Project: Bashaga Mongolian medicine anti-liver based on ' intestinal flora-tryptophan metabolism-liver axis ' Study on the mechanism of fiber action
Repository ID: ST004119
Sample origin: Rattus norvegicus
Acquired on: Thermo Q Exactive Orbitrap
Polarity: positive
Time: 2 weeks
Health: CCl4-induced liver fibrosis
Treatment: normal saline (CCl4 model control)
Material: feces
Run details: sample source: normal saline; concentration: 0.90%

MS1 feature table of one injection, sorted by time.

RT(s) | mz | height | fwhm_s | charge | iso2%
120 | 128.0709 | 7.6e5 | 30 | - | -
120 | 135.9457 | 6.8e5 | 25 | - | -
120 | 137.9644 | 5.0e5 | 52 | - | -
120 | 218.0113 | 3.9e5 | 13 | - | -
120 | 188.1033 | 3.5e5 | 11 | - | -
120 | 148.0971 | 2.1e5 | 28 | - | -
122 | 114.0918 | 1.1e6 | 55 | - | -
122 | 162.0763 | 7.7e5 | 21 | - | -
122 | 224.1396 | 3.8e5 | 23 | - | -
122 | 205.0863 | 3.4e5 | 51 | - | -
122 | 148.0428 | 1.7e5 | 26 | - | -
124 | 166.0503 | 2.2e5 | 19 | - | -
124 | 178.0501 | 1.6e5 | 45 | - | -
124 | 164.0344 | 1.4e5 | 26 | - | -
126 | 279.0165 | 1.2e6 | 11 | - | -
126 | 173.0924 | 8.0e5 | 11 | - | -
126 | 169.9902 | 6.2e5 | 11 | - | -
126 | 203.9958 | 5.1e5 | 9 | - | -
126 | 241.9749 | 4.7e5 | 11 | - | -
126 | 199.1194 | 4.3e5 | 11 | - | -
126 | 305.1347 | 4.1e5 | 11 | - | -
126 | 301.1508 | 4.0e5 | 11 | - | -
126 | 275.1240 | 3.7e5 | 15 | - | -
126 | 246.1452 | 3.6e5 | 11 | - | -
126 | 130.0977 | 3.3e5 | 17 | - | -
126 | 273.1447 | 3.1e5 | 13 | - | -
126 | 213.0873 | 2.9e5 | 11 | - | -
126 | 202.1077 | 2.5e5 | 13 | - | -
126 | 258.1453 | 2.2e5 | 8 | - | -
126 | 250.1288 | 2.2e5 | 11 | - | -
126 | 126.0918 | 2.1e5 | 17 | - | -
126 | 264.1082 | 1.9e5 | 17 | - | -
126 | 325.1136 | 1.9e5 | 13 | - | -
126 | 361.0781 | 1.8e5 | 11 | - | -
126 | 271.2634 | 1.8e5 | 51 | - | -
126 | 129.0662 | 1.7e5 | 17 | - | -
126 | 262.9851 | 1.5e5 | 19 | - | -
128 | 246.1339 | 2.3e6 | 13 | 1 | -
128 | 216.2074 | 2.3e6 | 9 | - | -
128 | 146.1178 | 2.3e6 | 9 | - | -
128 | 184.9647 | 2.1e6 | 9 | - | -
128 | 290.1350 | 1.8e6 | 11 | - | -
128 | 230.9702 | 1.7e6 | 9 | - | -
128 | 137.0592 | 1.6e6 | 9 | - | -
128 | 202.9753 | 1.5e6 | 9 | - | -
128 | 217.1299 | 1.5e6 | 9 | - | -
128 | 152.0709 | 1.4e6 | 9 | - | -
128 | 189.1237 | 1.3e6 | 11 | - | -
128 | 219.1343 | 1.3e6 | 9 | - | -
128 | 144.1022 | 1.2e6 | 11 | - | -
128 | 174.1128 | 1.2e6 | 13 | - | -
128 | 204.1234 | 1.2e6 | 9 | - | -
128 | 244.0931 | 1.1e6 | 9 | - | -
128 | 220.1183 | 1.1e6 | 11 | - | -
128 | 154.0865 | 9.9e5 | 9 | - | -
128 | 146.1541 | 9.8e5 | 9 | - | -
128 | 160.0971 | 9.4e5 | 9 | - | -
128 | 217.1550 | 9.0e5 | 9 | - | -
128 | 146.0927 | 8.6e5 | 9 | - | -
128 | 201.1236 | 8.5e5 | 9 | - | -
128 | 258.1088 | 8.4e5 | 9 | - | -
128 | 307.1502 | 8.3e5 | 11 | - | -
128 | 154.0978 | 8.0e5 | 9 | - | -
128 | 115.0507 | 7.4e5 | 9 | - | -
128 | 233.1134 | 7.1e5 | 11 | - | -
128 | 230.1139 | 7.1e5 | 9 | - | -
128 | 155.0341 | 6.5e5 | 13 | - | -
128 | 154.0501 | 6.4e5 | 9 | - | -
128 | 256.0818 | 6.3e5 | 9 | - | -
128 | 209.0560 | 5.9e5 | 6 | - | -
128 | 241.1298 | 5.9e5 | 9 | - | -
128 | 222.0876 | 5.8e5 | 11 | - | -
128 | 204.0441 | 5.7e5 | 11 | - | -
128 | 266.1600 | 5.7e5 | 9 | - | -
128 | 170.0814 | 5.6e5 | 13 | - | -
128 | 288.1444 | 5.5e5 | 19 | - | -
128 | 203.1142 | 5.4e5 | 11 | - | -
128 | 157.0975 | 5.2e5 | 9 | - | -
128 | 289.1396 | 5.1e5 | 13 | - | -
128 | 159.1131 | 5.1e5 | 9 | - | -
128 | 353.2075 | 5.1e5 | 15 | - | -
128 | 320.1455 | 5.0e5 | 11 | - | -
128 | 361.1720 | 4.6e5 | 11 | - | -
128 | 203.1030 | 4.4e5 | 11 | - | -
128 | 315.1553 | 4.4e5 | 13 | - | -
128 | 296.0992 | 4.3e5 | 9 | - | -
128 | 176.0921 | 4.2e5 | 9 | - | -
128 | 218.1389 | 4.1e5 | 11 | - | -
128 | 455.0487 | 4.0e5 | 9 | - | -
128 | 195.1132 | 4.0e5 | 13 | - | -
128 | 280.1394 | 3.9e5 | 15 | - | -
128 | 247.1293 | 3.8e5 | 11 | - | -
128 | 285.1449 | 3.6e5 | 9 | - | -
128 | 259.1292 | 3.5e5 | 11 | - | -
128 | 210.0764 | 3.5e5 | 9 | - | -
128 | 185.0924 | 3.5e5 | 11 | - | -
128 | 291.1553 | 3.5e5 | 11 | - | -
128 | 156.0769 | 3.4e5 | 9 | - | -
128 | 306.1549 | 3.4e5 | 9 | - | -
128 | 156.1023 | 3.4e5 | 11 | - | -
128 | 182.0816 | 3.3e5 | 9 | - | -
128 | 186.9812 | 3.3e5 | 49 | - | -
128 | 216.1234 | 3.3e5 | 17 | - | -
128 | 234.1339 | 3.2e5 | 11 | - | -
128 | 285.1085 | 3.0e5 | 9 | - | -
128 | 215.1029 | 2.9e5 | 11 | - | -
128 | 239.1391 | 2.9e5 | 13 | - | -
128 | 142.0865 | 2.8e5 | 15 | - | -
128 | 254.1250 | 2.8e5 | 9 | - | -
128 | 153.1025 | 2.7e5 | 9 | - | -
128 | 224.1144 | 2.7e5 | 13 | - | -
128 | 262.1291 | 2.7e5 | 13 | - | -
128 | 336.1657 | 2.7e5 | 9 | - | -
128 | 232.1183 | 2.7e5 | 9 | - | -
128 | 348.0706 | 2.6e5 | 9 | - | -
128 | 147.1131 | 2.5e5 | 13 | - | -
128 | 236.1496 | 2.4e5 | 19 | - | -
128 | 263.1605 | 2.4e5 | 9 | - | -
128 | 201.0873 | 2.4e5 | 9 | - | -
128 | 196.0609 | 2.2e5 | 13 | - | -
128 | 192.1233 | 2.0e5 | 13 | - | -
128 | 115.0758 | 2.0e5 | 19 | - | -
128 | 274.1400 | 1.9e5 | 11 | - | -
128 | 160.0607 | 1.9e5 | 13 | - | -
128 | 204.0771 | 1.9e5 | 9 | - | -
128 | 178.0536 | 1.8e5 | 13 | - | -
128 | 271.1292 | 1.7e5 | 17 | - | -
128 | 113.0602 | 1.7e5 | 45 | - | -
128 | 227.1393 | 1.7e5 | 11 | - | -
128 | 248.1495 | 1.6e5 | 9 | - | -
128 | 200.0921 | 1.6e5 | 21 | - | -
128 | 271.1402 | 1.5e5 | 9 | - | -
128 | 238.0825 | 1.5e5 | 19 | - | -
128 | 232.0819 | 1.4e5 | 11 | - | -
128 | 273.1195 | 1.4e5 | 15 | - | -
130 | 225.9913 | 1.6e6 | 9 | - | -
130 | 154.0614 | 9.5e5 | 11 | - | -
130 | 283.1404 | 7.9e5 | 13 | - | -
130 | 207.9808 | 5.6e5 | 9 | - | -
130 | 229.9623 | 4.5e5 | 9 | - | -
130 | 253.9861 | 3.9e5 | 9 | - | -
130 | 292.1393 | 2.2e5 | 9 | - | -
130 | 308.9000 | 1.5e5 | 36 | - | -
130 | 259.1042 | 1.5e5 | 11 | - | -
132 | 277.1397 | 1.6e6 | 13 | 1 | -
132 | 104.0534 | 1.5e6 | 9 | - | -
132 | 168.1134 | 1.5e6 | 15 | - | -
132 | 115.9645 | 3.8e5 | 32 | - | -
132 | 282.1188 | 3.0e5 | 13 | - | -
132 | 109.0766 | 3.0e5 | 13 | - | -
132 | 189.1601 | 2.6e5 | 19 | - | -
132 | 102.0556 | 2.4e5 | 9 | - | -
132 | 298.1037 | 2.3e5 | 15 | - | -
132 | 138.9956 | 1.7e5 | 19 | - | -
132 | 249.1447 | 1.6e5 | 28 | - | -
135 | 121.0401 | 1.3e6 | 11 | - | -
135 | 336.1557 | 8.3e5 | 15 | 1 | -
135 | 150.0555 | 8.1e5 | 21 | 1 | -
135 | 145.0609 | 4.1e5 | 11 | - | -
135 | 125.0367 | 2.9e5 | 6 | - | -
135 | 249.9834 | 2.1e5 | 9 | - | -
137 | 274.1035 | 2.3e6 | 13 | 1 | -
137 | 206.1390 | 7.1e5 | 21 | - | -
137 | 244.9858 | 5.5e5 | 9 | - | -
137 | 158.9491 | 4.7e5 | 47 | - | -
137 | 127.0506 | 3.0e5 | 13 | - | -
137 | 210.0876 | 2.7e5 | 13 | - | -
137 | 331.9160 | 2.4e5 | 19 | - | -
137 | 217.1662 | 2.1e5 | 9 | - | -
137 | 314.1095 | 1.7e5 | 11 | - | -
137 | 128.9714 | 1.6e5 | 36 | - | -
139 | 130.9667 | 2.1e6 | 41 | - | -
139 | 171.1494 | 2.1e6 | 17 | 1 | -
139 | 143.9592 | 1.0e6 | 9 | - | -
139 | 142.9670 | 7.9e5 | 66 | - | -
139 | 140.9515 | 7.4e5 | 100 | - | -
139 | 228.0981 | 4.2e5 | 32 | - | -
139 | 199.9756 | 3.4e5 | 13 | - | -
139 | 190.1190 | 3.3e5 | 17 | - | -
139 | 171.0766 | 3.2e5 | 9 | - | -
139 | 139.9823 | 2.3e5 | 32 | - | -
139 | 129.9793 | 2.2e5 | 51 | - | -
139 | 203.9593 | 2.0e5 | 41 | - | -
139 | 393.1507 | 1.6e5 | 9 | - | -
141 | 155.9748 | 1.9e6 | 15 | - | -
141 | 128.1074 | 1.6e6 | 11 | - | -
141 | 126.9724 | 8.9e5 | 81 | - | -
141 | 173.9851 | 5.2e5 | 11 | - | -
141 | 186.9566 | 3.8e5 | 62 | - | -
141 | 172.9567 | 3.6e5 | 9 | - | -
141 | 202.9514 | 2.5e5 | 36 | - | -
141 | 179.9717 | 2.1e5 | 9 | - | -
141 | 177.9564 | 1.8e5 | 11 | - | -
141 | 253.8807 | 1.7e5 | 9 | - | -
141 | 156.9664 | 1.7e5 | 36 | - | -
141 | 248.9015 | 1.6e5 | 9 | - | -
141 | 324.2172 | 1.5e5 | 9 | - | -
141 | 141.9833 | 1.4e5 | 11 | - | -
143 | 118.1231 | 4.2e5 | 11 | - | -
145 | 303.1553 | 2.0e6 | 15 | - | -
145 | 226.1189 | 1.3e6 | 15 | - | -
145 | 393.2865 | 9.5e5 | 8 | - | -
145 | 216.1710 | 7.2e5 | 8 | - | -
145 | 186.1128 | 6.3e5 | 17 | - | -
145 | 231.0979 | 5.0e5 | 15 | - | -
145 | 140.1071 | 4.3e5 | 8 | - | -
145 | 211.1179 | 3.7e5 | 6 | - | -
145 | 122.0605 | 3.1e5 | 94 | - | -
147 | 260.1245 | 2.1e6 | 8 | - | -
147 | 146.1178 | 1.9e6 | 8 | - | -
147 | 168.0658 | 1.8e6 | 15 | - | -
147 | 227.1393 | 1.7e6 | 15 | - | -
147 | 200.1033 | 1.7e6 | 8 | - | -
147 | 187.1080 | 1.7e6 | 8 | - | -
147 | 230.1391 | 1.7e6 | 8 | - | -
147 | 218.0848 | 1.6e6 | 8 | - | -
147 | 130.0502 | 1.5e6 | 10 | - | -
147 | 245.1503 | 1.5e6 | 17 | - | -
147 | 243.1343 | 1.5e6 | 10 | - | -
147 | 231.1342 | 1.5e6 | 8 | - | -
147 | 144.1022 | 1.4e6 | 10 | - | -
147 | 212.0921 | 1.4e6 | 19 | - | -
147 | 126.0917 | 1.4e6 | 8 | - | -
147 | 204.0870 | 1.4e6 | 10 | - | -
147 | 213.1237 | 1.3e6 | 17 | - | -
147 | 223.1081 | 1.3e6 | 8 | - | -
147 | 289.1398 | 1.3e6 | 13 | - | -
147 | 217.1186 | 1.3e6 | 13 | - | -
147 | 303.1192 | 1.2e6 | 8 | - | -
147 | 134.0604 | 1.2e6 | 11 | - | -
147 | 274.0925 | 1.1e6 | 8 | - | -
147 | 226.0713 | 1.1e6 | 8 | - | -
147 | 171.1131 | 1.1e6 | 13 | - | -
147 | 174.0764 | 1.1e6 | 8 | - | -
147 | 116.0711 | 1.0e6 | 36 | - | -
147 | 242.1026 | 9.6e5 | 15 | - | -
147 | 246.0976 | 9.3e5 | 8 | - | -
147 | 291.1380 | 9.3e5 | 8 | - | -
147 | 181.0974 | 9.1e5 | 13 | - | -
147 | 227.1030 | 8.9e5 | 15 | - | -
147 | 126.0554 | 8.7e5 | 15 | - | -
147 | 156.0771 | 8.6e5 | 19 | - | -
147 | 266.0887 | 8.5e5 | 11 | - | -
147 | 190.1078 | 8.2e5 | 23 | - | -
147 | 304.1396 | 8.2e5 | 8 | - | -
147 | 199.1081 | 8.0e5 | 25 | - | -
147 | 216.2073 | 7.9e5 | 8 | - | -
147 | 245.1135 | 7.8e5 | 13 | - | -
147 | 305.1347 | 7.6e5 | 15 | - | -
147 | 211.1081 | 7.6e5 | 21 | - | -
147 | 273.1271 | 7.6e5 | 8 | - | -
147 | 202.1189 | 7.5e5 | 6 | - | -
147 | 280.1758 | 7.4e5 | 6 | - | -
147 | 257.1499 | 7.4e5 | 13 | - | -
147 | 234.9902 | 7.4e5 | 6 | - | -
147 | 174.1129 | 7.4e5 | 13 | - | -
147 | 275.1603 | 7.3e5 | 17 | - | -
147 | 304.1507 | 7.2e5 | 17 | - | -
147 | 123.0557 | 7.1e5 | 10 | - | -
147 | 114.0555 | 6.9e5 | 8 | - | -
147 | 264.1346 | 6.9e5 | 21 | - | -
147 | 238.0712 | 6.8e5 | 8 | - | -
147 | 254.1137 | 6.5e5 | 13 | - | -
147 | 197.0927 | 6.4e5 | 15 | - | -
147 | 331.1615 | 6.4e5 | 11 | - | -
147 | 200.1285 | 6.3e5 | 17 | - | -
147 | 236.1132 | 6.2e5 | 10 | - | -
147 | 315.1555 | 6.1e5 | 19 | - | -
147 | 282.1338 | 6.1e5 | 13 | - | -
147 | 234.1339 | 6.1e5 | 13 | - | -
147 | 234.0984 | 5.9e5 | 13 | - | -
147 | 128.0710 | 5.8e5 | 23 | - | -
147 | 162.0764 | 5.7e5 | 8 | - | -
147 | 218.1027 | 5.6e5 | 15 | - | -
147 | 175.1193 | 5.5e5 | 13 | - | -
147 | 147.1131 | 5.4e5 | 23 | - | -
147 | 185.1288 | 5.1e5 | 19 | - | -
147 | 266.1501 | 5.0e5 | 25 | - | -
147 | 224.1396 | 4.9e5 | 15 | - | -
147 | 187.1445 | 4.9e5 | 13 | - | -
147 | 124.0762 | 4.8e5 | 21 | - | -
147 | 110.0606 | 4.7e5 | 13 | - | -
147 | 232.1183 | 4.7e5 | 23 | - | -
147 | 286.1292 | 4.6e5 | 10 | - | -
147 | 276.1345 | 4.5e5 | 21 | - | -
147 | 222.1128 | 4.1e5 | 17 | - | -
147 | 140.0344 | 3.8e5 | 17 | - | -
147 | 361.1719 | 3.6e5 | 15 | - | -
147 | 276.1558 | 3.6e5 | 10 | - | -
147 | 114.0667 | 3.3e5 | 23 | - | -
147 | 228.0869 | 2.9e5 | 32 | - | -
147 | 268.1182 | 2.5e5 | 23 | - | -
147 | 157.0975 | 2.2e5 | 6 | - | -
147 | 243.1706 | 2.0e5 | 11 | - | -
149 | 138.0552 | 2.1e6 | 15 | - | -
149 | 147.0443 | 1.8e6 | 15 | - | -
149 | 215.1030 | 1.3e6 | 15 | - | -
149 | 291.1553 | 1.2e6 | 17 | - | -
149 | 260.1972 | 1.1e6 | 13 | - | -
149 | 268.0935 | 9.5e5 | 8 | - | -
149 | 155.0341 | 7.8e5 | 13 | - | -
149 | 160.1445 | 7.8e5 | 8 | - | -
149 | 240.0869 | 6.6e5 | 13 | - | -
149 | 270.0975 | 5.8e5 | 8 | - | -
149 | 265.1187 | 4.5e5 | 21 | - | -
149 | 270.1090 | 3.9e5 | 10 | - | -
149 | 266.1866 | 3.8e5 | 13 | - | -
149 | 172.0971 | 3.8e5 | 32 | - | -
149 | 285.1086 | 2.9e5 | 19 | - | -
149 | 172.0607 | 2.8e5 | 8 | - | -
149 | 125.0713 | 2.8e5 | 15 | - | -
149 | 317.1346 | 2.5e5 | 8 | - | -
149 | 276.1448 | 2.5e5 | 17 | - | -
152 | 300.1921 | 2.3e6 | 8 | - | -
152 | 123.0445 | 2.2e6 | 8 | - | -
152 | 186.0765 | 1.9e6 | 17 | - | -
152 | 172.1083 | 1.8e6 | 8 | - | -
152 | 294.2180 | 1.4e6 | 8 | - | -
152 | 294.1187 | 1.3e6 | 13 | - | -
152 | 119.0496 | 1.3e6 | 8 | - | -
152 | 244.2023 | 1.2e6 | 10 | - | -
152 | 241.1550 | 1.1e6 | 17 | - | -
152 | 272.1244 | 1.1e6 | 15 | - | -
152 | 286.1401 | 9.8e5 | 15 | - | -
152 | 246.1452 | 9.5e5 | 21 | - | -
152 | 298.1765 | 8.7e5 | 17 | - | -
152 | 288.2033 | 8.2e5 | 10 | - | -
152 | 244.1295 | 8.1e5 | 17 | - | -
152 | 201.1237 | 6.6e5 | 19 | - | -
152 | 127.5972 | 6.5e5 | 11 | - | -
152 | 185.0924 | 6.5e5 | 13 | - | -
152 | 284.0995 | 6.0e5 | 10 | - | -
152 | 274.1401 | 5.9e5 | 15 | - | -
152 | 256.0930 | 5.7e5 | 10 | - | -
152 | 318.1662 | 5.5e5 | 21 | - | -
152 | 497.1986 | 5.5e5 | 8 | - | -
152 | 271.1295 | 4.8e5 | 23 | - | -
152 | 175.1081 | 4.8e5 | 13 | - | -
152 | 300.1447 | 4.8e5 | 8 | - | -
152 | 254.1867 | 4.5e5 | 11 | - | -
152 | 254.1503 | 4.5e5 | 23 | - | -
152 | 190.0713 | 4.4e5 | 15 | - | -
152 | 270.1454 | 4.4e5 | 23 | - | -
152 | 262.1290 | 4.3e5 | 21 | - | -
152 | 121.0653 | 4.2e5 | 17 | - | -
152 | 315.1665 | 4.2e5 | 8 | - | -
152 | 300.1191 | 4.1e5 | 8 | - | -
152 | 168.1023 | 4.0e5 | 17 | - | -
152 | 270.1340 | 3.8e5 | 25 | - | -
152 | 173.1289 | 3.7e5 | 25 | - | -
152 | 328.1507 | 3.6e5 | 17 | - | -
152 | 371.1818 | 3.4e5 | 13 | - | -
152 | 255.0980 | 3.3e5 | 13 | - | -
152 | 236.1032 | 3.1e5 | 19 | - | -
152 | 129.0550 | 2.8e5 | 19 | - | -
152 | 258.1340 | 2.6e5 | 25 | - | -
154 | 230.1139 | 2.3e6 | 13 | - | -
154 | 224.1285 | 2.0e6 | 8 | - | -
154 | 190.1441 | 1.8e6 | 10 | - | -
154 | 151.0618 | 1.7e6 | 8 | - | -
154 | 194.1180 | 1.7e6 | 8 | - | -
154 | 167.1183 | 1.6e6 | 8 | - | -
154 | 229.1187 | 1.6e6 | 15 | - | -
154 | 137.1076 | 1.5e6 | 8 | - | -
154 | 240.1346 | 1.4e6 | 11 | - | -
154 | 160.0972 | 1.3e6 | 6 | - | -
154 | 159.1495 | 1.2e6 | 8 | - | -
154 | 219.1343 | 1.2e6 | 10 | - | -
154 | 324.1924 | 1.2e6 | 10 | - | -
154 | 194.0816 | 1.1e6 | 11 | - | -
154 | 221.1288 | 9.0e5 | 8 | - | -
154 | 241.1186 | 8.2e5 | 21 | - | -
154 | 198.0765 | 8.1e5 | 15 | - | -
154 | 142.0866 | 7.8e5 | 11 | - | -
154 | 242.1138 | 7.4e5 | 23 | - | -
154 | 287.1242 | 7.1e5 | 15 | - | -
154 | 313.1763 | 7.0e5 | 17 | - | -
154 | 115.9646 | 6.8e5 | 32 | - | -
154 | 256.1296 | 6.7e5 | 13 | - | -
154 | 230.1028 | 6.6e5 | 13 | - | -
154 | 212.1033 | 6.5e5 | 13 | - | -
154 | 214.1189 | 6.3e5 | 17 | - | -
154 | 188.1284 | 5.6e5 | 32 | - | -
154 | 342.1551 | 5.5e5 | 13 | - | -
154 | 262.1112 | 5.5e5 | 8 | - | -
154 | 208.0972 | 5.5e5 | 13 | - | -
154 | 127.0394 | 5.4e5 | 23 | - | -
154 | 284.1610 | 5.3e5 | 17 | - | -
154 | 296.1609 | 4.9e5 | 30 | - | -
154 | 300.1558 | 4.8e5 | 15 | - | -
154 | 207.1132 | 4.7e5 | 19 | - | -
154 | 314.1713 | 4.5e5 | 28 | - | -
154 | 309.1449 | 4.3e5 | 26 | - | -
154 | 253.0823 | 4.3e5 | 15 | - | -
154 | 232.1295 | 4.2e5 | 10 | - | -
154 | 258.1454 | 4.2e5 | 15 | - | -
154 | 256.0821 | 4.1e5 | 17 | - | -
154 | 283.1409 | 4.1e5 | 15 | - | -
154 | 167.0818 | 3.9e5 | 15 | - | -
154 | 340.1871 | 3.7e5 | 23 | - | -
